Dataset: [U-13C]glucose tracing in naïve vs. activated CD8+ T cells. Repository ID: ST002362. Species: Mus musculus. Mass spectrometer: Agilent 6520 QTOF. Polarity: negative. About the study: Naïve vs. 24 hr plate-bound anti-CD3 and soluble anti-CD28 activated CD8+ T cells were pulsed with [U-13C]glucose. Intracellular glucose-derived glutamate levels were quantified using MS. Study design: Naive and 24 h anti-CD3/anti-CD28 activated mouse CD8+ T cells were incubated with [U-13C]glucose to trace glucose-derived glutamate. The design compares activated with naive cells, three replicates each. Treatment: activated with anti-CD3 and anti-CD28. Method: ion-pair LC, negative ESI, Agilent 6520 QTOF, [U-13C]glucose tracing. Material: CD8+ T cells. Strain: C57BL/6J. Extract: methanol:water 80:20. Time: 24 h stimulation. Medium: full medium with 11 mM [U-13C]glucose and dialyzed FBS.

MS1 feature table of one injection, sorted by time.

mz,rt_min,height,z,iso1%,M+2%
455.018,1.85,4.8e3,-,-,-
365.011,1.85,4.7e3,-,-,-
501.019,1.85,4.7e3,-,-,-
491.021,1.85,4.7e3,-,-,-
503.020,1.85,4.7e3,-,-,-
447.017,1.85,4.7e3,-,-,-
429.014,1.85,4.6e3,-,-,-
475.018,1.85,4.6e3,-,-,-
497.019,1.85,4.6e3,-,-,-
363.017,1.85,4.6e3,-,-,-
505.023,1.85,4.5e3,-,-,-
479.018,1.85,4.4e3,-,-,-
509.026,1.85,4.4e3,-,-,-
443.018,1.85,4.3e3,-,-,-
159.066,1.85,4.3e3,-,-,-
529.023,1.85,4.2e3,-,-,-
489.019,1.85,4.2e3,-,-,-
537.027,1.85,4.1e3,-,-,-
176.039,1.85,4.1e3,-,-,-
555.027,1.85,4.1e3,-,-,-
453.014,1.85,4.0e3,-,-,-
609.031,1.85,4.0e3,-,-,-
525.020,1.85,4.0e3,-,-,-
561.025,1.85,3.9e3,-,-,-
549.023,1.85,3.9e3,-,-,-
573.030,1.85,3.9e3,-,-,-
533.023,1.85,3.9e3,-,-,-
543.025,1.85,3.9e3,-,-,-
521.025,1.85,3.8e3,-,-,-
485.016,1.85,3.8e3,-,-,-
605.034,1.85,3.7e3,-,-,-
557.027,1.85,3.7e3,-,-,-
551.022,1.85,3.7e3,-,-,-
565.025,1.85,3.6e3,-,-,-
539.025,1.85,3.5e3,-,-,-
575.027,1.85,3.5e3,-,-,-
613.028,1.85,3.5e3,-,-,-
535.023,1.85,3.5e3,-,-,-
583.026,1.85,3.4e3,-,-,-
571.031,1.85,3.4e3,-,-,-
569.030,1.85,3.4e3,-,-,-
589.030,1.85,3.4e3,-,-,-
607.030,1.85,3.4e3,-,-,-
641.035,1.85,3.3e3,-,-,-
553.027,1.85,3.3e3,-,-,-
579.026,1.85,3.3e3,-,-,-
615.031,1.85,3.2e3,-,-,-
567.021,1.85,3.2e3,-,-,-
599.025,1.85,3.1e3,-,-,-
629.026,1.85,3.1e3,-,-,-
621.036,1.85,3.1e3,-,-,-
655.038,1.85,3.0e3,-,-,-
611.030,1.85,3.0e3,-,-,-
619.034,1.85,3.0e3,-,-,-
661.028,1.85,2.9e3,-,-,-
635.029,1.85,2.7e3,-,-,-
617.029,1.85,2.7e3,-,-,-
633.030,1.85,2.7e3,-,-,-
643.030,1.85,2.6e3,-,-,-
637.037,1.85,2.6e3,-,-,-
675.031,1.85,2.5e3,-,-,-
647.029,1.85,2.5e3,-,-,-
737.041,1.85,2.2e3,-,-,-
649.029,1.85,2.1e3,-,-,-
679.035,1.85,2.0e3,-,-,-
701.042,1.85,1.9e3,-,-,-
747.039,1.85,1.7e3,-,-,-
761.040,1.85,1.5e3,-,-,-
482.018,1.85,1.4e3,-,-,-
185.081,1.85,1.3e3,-,-,-
563.026,1.86,4.8e3,-,-,-
273.005,1.86,4.7e3,-,-,-
499.017,1.86,4.6e3,-,-,-
527.030,1.86,4.5e3,-,-,-
627.032,1.86,4.5e3,-,-,-
591.034,1.86,4.3e3,-,-,-
623.031,1.86,4.1e3,-,-,-
511.019,1.86,4.0e3,-,-,-
182.996,1.86,3.8e3,-,-,-
541.032,1.86,3.8e3,-,-,-
208.046,1.86,3.5e3,-,-,-
139.003,1.86,3.5e3,-,-,-
235.007,1.86,3.5e3,-,-,-
171.066,1.86,3.3e3,-,-,-
625.027,1.86,3.3e3,-,-,-
659.038,1.86,3.2e3,-,-,-
677.036,1.86,3.2e3,-,-,-
691.036,1.86,3.1e3,-,-,-
587.036,1.86,3.1e3,-,-,-
663.029,1.86,3.1e3,-,-,-
157.051,1.86,3.0e3,-,-,-
179.035,1.86,2.8e3,-,-,-
217.014,1.86,2.8e3,-,-,-
673.036,1.86,2.7e3,-,-,-
709.038,1.86,2.7e3,-,-,-
687.041,1.86,2.7e3,-,-,-
455.117,1.86,2.7e3,-,-,-
651.036,1.86,2.6e3,-,-,-
657.033,1.86,2.6e3,-,-,-
196.999,1.86,2.6e3,-,-,-
669.039,1.86,2.6e3,-,-,-
653.033,1.86,2.5e3,-,-,-
705.044,1.86,2.5e3,-,-,-
665.036,1.86,2.5e3,-,-,-
703.039,1.86,2.4e3,-,-,-
671.036,1.86,2.4e3,-,-,-
667.036,1.86,2.4e3,-,-,-
685.037,1.86,2.3e3,-,-,-
683.039,1.86,2.2e3,-,-,-
707.036,1.86,2.2e3,-,-,-
689.037,1.86,2.1e3,-,-,-
697.036,1.86,2.1e3,-,-,-
715.035,1.86,2.0e3,-,-,-
701.036,1.86,1.9e3,-,-,-
721.037,1.86,1.9e3,-,-,-
725.033,1.86,1.9e3,-,-,-
211.055,1.86,1.9e3,-,-,-
693.034,1.86,1.9e3,-,-,-
713.036,1.86,1.8e3,-,-,-
729.037,1.86,1.8e3,-,-,-
759.038,1.86,1.8e3,-,-,-
733.042,1.86,1.8e3,-,-,-
749.040,1.86,1.8e3,-,-,-
699.033,1.86,1.8e3,-,-,-
755.041,1.86,1.7e3,-,-,-
735.040,1.86,1.7e3,-,-,-
61.019,1.86,1.7e3,-,-,-
757.035,1.86,1.7e3,-,-,-
751.039,1.86,1.7e3,-,-,-
743.038,1.86,1.7e3,-,-,-
739.041,1.86,1.7e3,-,-,-
717.039,1.86,1.7e3,-,-,-
777.042,1.86,1.6e3,-,-,-
791.040,1.86,1.6e3,-,-,-
765.040,1.86,1.6e3,-,-,-
787.047,1.86,1.5e3,-,-,-
789.040,1.86,1.3e3,-,-,-
779.035,1.86,1.3e3,-,-,-
801.045,1.86,1.3e3,-,-,-
407.267,1.86,4.7e3,-,-,-
545.028,1.86,4.7e3,1,23,84
595.027,1.86,4.6e3,-,-,-
349.245,1.86,3.0e3,-,-,-
507.379,1.86,2.8e3,-,-,-
435.293,1.86,2.5e3,-,-,-
727.042,1.86,2.2e3,-,-,-
419.264,1.86,1.9e3,-,-,-
773.034,1.86,1.7e3,-,-,-
753.036,1.86,1.6e3,-,-,-
783.042,1.86,1.5e3,-,-,-
823.030,1.86,1.5e3,-,-,-
166.024,1.86,1.4e3,-,-,-
771.034,1.86,1.4e3,-,-,-
99.044,1.86,1.4e3,-,-,-
785.043,1.86,1.3e3,-,-,-
763.040,1.86,1.3e3,-,-,-
809.037,1.86,1.2e3,-,-,-
817.046,1.86,1.2e3,-,-,-
132.057,1.86,4.1e3,-,-,-
393.251,1.86,4.0e3,-,-,-
140.985,1.86,2.6e3,-,-,-
142.993,1.86,2.4e3,-,-,-
412.266,1.86,2.1e3,-,-,-
386.171,1.86,1.7e3,-,-,-
334.159,1.86,1.4e3,-,-,-
399.231,1.86,1.2e3,-,-,-
441.261,1.87,2.9e3,-,-,-
173.003,1.87,2.3e3,-,-,-
342.204,1.87,1.9e3,-,-,-
90.018,1.87,3.9e3,-,-,-
203.000,1.87,3.3e3,-,-,-
135.971,1.87,3.0e3,-,-,-
136.961,1.88,3.1e3,-,-,-
101.003,1.88,3.6e3,-,-,-
303.203,1.88,3.5e3,1,20,-
59.013,1.88,3.4e3,-,-,-
175.061,1.89,3.2e3,-,-,-
85.029,1.89,2.5e3,-,-,-
153.001,1.90,2.6e3,-,-,-
307.159,1.90,1.5e3,-,-,-
285.130,1.92,3.1e3,1,20,-
276.175,1.92,1.3e3,-,-,-
371.206,1.92,1.2e3,-,-,-
236.099,1.92,3.2e3,-,-,-
341.185,1.92,1.3e3,-,-,-
227.986,1.96,1.2e3,-,-,-
69.999,1.97,2.9e3,-,-,-
393.006,1.98,1.4e3,-,-,-
361.002,1.99,1.4e3,-,-,-
103.038,2.01,2.2e3,-,-,-
126.904,2.01,2.2e3,-,-,-
296.988,2.02,4.0e3,-,-,-
71.013,2.02,3.3e3,-,-,-
242.016,2.02,2.7e3,-,-,-
182.991,2.02,1.6e3,-,-,-
241.015,2.02,1.4e3,-,-,-
155.000,2.02,1.2e3,-,-,-
216.987,2.03,4.4e3,-,-,-
375.010,2.03,1.4e3,-,-,-
387.019,2.03,1.2e3,-,-,-
202.999,2.03,2.5e3,-,-,-
244.999,2.03,1.3e3,-,-,-
187.048,2.03,2.4e3,-,-,-
264.999,2.03,1.3e3,-,-,-
200.994,2.03,1.3e3,-,-,-
173.080,2.03,1.2e3,-,-,-
144.041,2.04,2.8e3,-,-,-
176.039,2.04,1.6e3,-,-,-
218.995,2.04,1.4e3,-,-,-
331.006,2.04,1.4e3,-,-,-
269.001,2.04,1.3e3,-,-,-
431.010,2.04,1.2e3,-,-,-
194.996,2.04,1.4e3,-,-,-
353.012,2.04,1.2e3,-,-,-
244.994,2.05,1.8e3,-,-,-
391.009,2.05,1.5e3,-,-,-
359.008,2.05,1.4e3,-,-,-
309.005,2.05,1.6e3,-,-,-
277.004,2.05,1.5e3,-,-,-
281.005,2.05,1.5e3,-,-,-
225.003,2.05,1.4e3,-,-,-
223.018,2.05,1.3e3,-,-,-
321.011,2.05,1.3e3,-,-,-
325.007,2.05,1.2e3,-,-,-
399.018,2.05,1.2e3,-,-,-
289.013,2.05,1.2e3,-,-,-
265.003,2.05,1.2e3,-,-,-
259.005,2.06,2.3e3,-,-,-
209.006,2.06,2.1e3,-,-,-
373.012,2.06,1.7e3,-,-,-
276.999,2.06,1.7e3,-,-,-
405.020,2.06,1.4e3,-,-,-
395.009,2.06,1.2e3,-,-,-
385.012,2.06,1.2e3,-,-,-
335.009,2.06,1.2e3,-,-,-
119.035,2.06,4.6e3,1,14,-
249.155,2.06,4.4e3,1,20,-
291.010,2.06,2.2e3,-,-,-
241.011,2.06,2.2e3,-,-,-
273.015,2.06,1.6e3,-,-,-
337.020,2.06,1.5e3,-,-,-
295.000,2.06,1.5e3,-,-,-
339.010,2.06,1.5e3,-,-,-
307.005,2.06,1.4e3,-,-,-
455.016,2.06,1.4e3,-,-,-
383.017,2.06,1.3e3,-,-,-
349.012,2.06,1.2e3,-,-,-
303.007,2.06,1.2e3,-,-,-
381.014,2.06,1.2e3,-,-,-
251.008,2.06,1.2e3,-,-,-
189.054,2.07,3.8e3,-,-,-
267.010,2.07,2.0e3,-,-,-
319.014,2.07,1.5e3,-,-,-
387.019,2.07,1.4e3,-,-,-
173.043,2.07,1.4e3,-,-,-
131.034,2.07,1.3e3,-,-,-
363.017,2.07,1.2e3,-,-,-
290.063,2.07,2.0e3,-,-,-
133.049,2.07,1.5e3,-,-,-
317.008,2.07,1.4e3,-,-,-
431.018,2.07,1.4e3,-,-,-
265.074,2.07,1.4e3,-,-,-
345.013,2.07,1.2e3,-,-,-
369.014,2.07,1.2e3,-,-,-
289.009,2.07,1.2e3,-,-,-
130.993,2.07,1.2e3,-,-,-
379.008,2.07,1.2e3,-,-,-
202.056,2.08,4.8e3,-,-,-
425.002,2.08,1.2e3,-,-,-
413.019,2.08,1.2e3,-,-,-
285.003,2.08,1.8e3,-,-,-
177.002,2.08,1.7e3,-,-,-
401.018,2.08,1.3e3,-,-,-
531.020,2.08,1.2e3,-,-,-
207.014,2.09,3.8e3,-,-,-
208.046,2.09,3.5e3,-,-,-
161.045,2.09,2.4e3,-,-,-
210.053,2.09,1.8e3,-,-,-
149.026,2.09,1.2e3,-,-,-
185.027,2.09,3.1e3,-,-,-
90.018,2.09,3.0e3,-,-,-
73.020,2.09,2.3e3,-,-,-
233.023,2.09,2.0e3,-,-,-
72.016,2.09,1.8e3,-,-,-
437.221,2.09,1.7e3,1,24,-
234.027,2.09,1.4e3,-,-,-
199.009,2.10,3.3e3,-,-,-
371.063,2.10,3.8e3,1,23,-
88.039,2.10,1.3e3,-,-,-
337.014,2.10,1.2e3,-,-,-
339.204,2.11,1.4e3,-,-,-
397.002,2.12,1.2e3,-,-,-
325.188,2.13,4.3e3,1,20,-
153.982,2.14,1.3e3,-,-,-
241.010,2.15,1.5e3,-,-,-
269.001,2.15,1.3e3,-,-,-
239.060,2.15,2.1e3,-,-,-
273.017,2.15,1.5e3,-,-,-
333.104,2.16,1.2e3,-,-,-
291.008,2.16,1.5e3,-,-,-
337.020,2.16,1.2e3,-,-,-
131.034,2.17,1.6e3,-,-,-
455.012,2.17,1.4e3,-,-,-
357.009,2.17,1.3e3,-,-,-
177.026,2.18,1.3e3,-,-,-
153.000,2.18,1.2e3,-,-,-
194.996,2.18,1.3e3,-,-,-
435.017,2.19,1.3e3,-,-,-
421.017,2.19,1.2e3,-,-,-
379.002,2.20,1.5e3,-,-,-
241.007,2.20,1.4e3,-,-,-
114.993,2.22,3.4e3,-,-,-
411.009,2.23,1.2e3,-,-,-
291.007,2.23,1.4e3,-,-,-
359.002,2.23,1.2e3,-,-,-
401.017,2.23,1.2e3,-,-,-
241.010,2.24,1.5e3,-,-,-
307.004,2.24,1.2e3,-,-,-
357.006,2.24,1.4e3,-,-,-
455.015,2.25,1.4e3,-,-,-
277.001,2.25,1.3e3,-,-,-
401.016,2.26,1.3e3,-,-,-
278.993,2.26,1.3e3,-,-,-
387.017,2.26,1.2e3,-,-,-
375.006,2.27,1.3e3,-,-,-
337.019,2.28,1.6e3,-,-,-
385.009,2.28,1.3e3,1,22,-
283.010,2.28,1.2e3,-,-,-
341.008,2.29,1.9e3,-,-,-
451.021,2.29,1.2e3,-,-,-
273.015,2.30,1.5e3,-,-,-
259.006,2.31,1.7e3,-,-,-
415.019,2.31,1.2e3,-,-,-
301.007,2.31,1.2e3,-,-,-
321.010,2.31,1.3e3,-,-,-
305.014,2.32,1.3e3,-,-,-
287.003,2.32,1.3e3,-,-,-
381.011,2.32,1.3e3,-,-,-
353.010,2.32,1.2e3,-,-,-
277.003,2.33,1.9e3,-,-,-
489.015,2.33,1.2e3,-,-,-
269.002,2.33,1.6e3,-,-,-
331.005,2.33,1.2e3,-,-,-
487.018,2.34,1.4e3,-,-,-
383.017,2.34,1.3e3,-,-,-
351.008,2.34,1.8e3,-,-,-
387.021,2.34,1.4e3,-,-,-
451.018,2.34,1.3e3,-,-,-
361.004,2.34,2.1e3,-,-,-
285.007,2.34,1.3e3,-,-,-
278.992,2.34,1.3e3,-,-,-
307.007,2.35,1.3e3,-,-,-
405.014,2.35,1.7e3,-,-,-
381.007,2.36,1.3e3,-,-,-
423.012,2.36,1.5e3,1,22,-
146.967,2.36,1.4e3,-,-,-
359.005,2.36,1.5e3,-,-,-
331.001,2.36,1.4e3,-,-,-
469.018,2.36,1.4e3,-,-,-
335.008,2.36,1.3e3,-,-,-
411.010,2.36,1.2e3,-,-,-
245.000,2.37,1.8e3,-,-,-
469.024,2.37,1.3e3,-,-,-
246.999,2.37,1.2e3,-,-,-
423.009,2.38,1.7e3,-,-,-
379.003,2.38,1.6e3,-,-,-
409.012,2.38,1.2e3,-,-,-
343.007,2.38,2.0e3,-,-,-
437.018,2.38,1.6e3,-,-,-
431.012,2.38,1.3e3,-,-,-
403.017,2.38,1.3e3,-,-,-
277.002,2.39,1.6e3,-,-,-
369.011,2.39,1.4e3,-,-,-
263.003,2.39,1.2e3,-,-,-
433.023,2.39,1.2e3,-,-,-
467.017,2.40,1.2e3,-,-,-
377.008,2.40,1.3e3,-,-,-
319.003,2.40,1.7e3,-,-,-
329.003,2.40,1.3e3,-,-,-
453.016,2.41,1.4e3,-,-,-
383.012,2.41,1.3e3,-,-,-
397.006,2.41,1.2e3,-,-,-
134.894,2.41,1.6e3,-,-,-
411.010,2.41,1.2e3,-,-,-
294.999,2.42,1.4e3,-,-,-
345.008,2.42,1.4e3,-,-,-
457.014,2.42,1.4e3,-,-,-
331.005,2.42,1.3e3,-,-,-
251.002,2.42,1.3e3,-,-,-
407.010,2.42,1.3e3,-,-,-
439.016,2.42,1.4e3,-,-,-
421.012,2.42,1.3e3,-,-,-
283.010,2.42,1.2e3,-,-,-
387.017,2.43,1.4e3,-,-,-
321.012,2.43,1.3e3,-,-,-
389.010,2.43,1.3e3,-,-,-
132.057,2.44,1.3e3,-,-,-
180.988,2.44,1.2e3,-,-,-
303.003,2.44,1.2e3,-,-,-
425.010,2.44,1.4e3,-,-,-
